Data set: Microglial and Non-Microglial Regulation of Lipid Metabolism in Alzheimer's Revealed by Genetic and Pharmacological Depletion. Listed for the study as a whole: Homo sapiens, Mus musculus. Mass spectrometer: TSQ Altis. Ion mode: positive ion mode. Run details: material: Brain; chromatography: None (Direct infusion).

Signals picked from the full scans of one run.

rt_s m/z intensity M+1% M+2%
364 845.1 2.0e5 - -
364 991.0 2.0e5 - -
364 928.3 1.8e5 - -
364 832.0 1.8e5 - -
364 911.2 2.9e5 - -
364 713.0 2.8e5 - -
364 687.0 2.7e5 - -
364 624.5 2.6e5 - -
364 991.6 2.4e5 - -
364 713.9 2.4e5 - -
365 647.9 3.2e5 - -
365 874.4 3.1e5 - -
365 886.5 3.1e5 76 -
365 601.6 2.9e5 - -
365 917.5 2.8e5 - -
365 618.4 2.7e5 - -
365 628.0 2.4e5 - -
365 645.1 2.0e5 - -
365 634.0 1.7e5 - -
366 880.9 3.1e5 - -
366 691.6 3.0e5 - -
366 622.0 3.0e5 - -
366 605.0 2.9e5 - -
366 684.5 2.9e5 - -
366 932.3 2.5e5 - -
366 951.2 2.4e5 - -
366 749.8 2.2e5 - -
366 653.8 1.9e5 - -
366 616.2 1.8e5 - -
367 939.5 3.0e5 - -
367 873.8 2.9e5 - -
367 622.7 2.9e5 - -
367 675.2 2.7e5 - -
367 924.7 2.7e5 - -
367 690.1 2.7e5 - -
367 962.9 2.6e5 - -
367 934.7 2.5e5 - -
367 617.4 2.4e5 - -
367 697.1 2.4e5 - -
367 604.0 2.4e5 - -
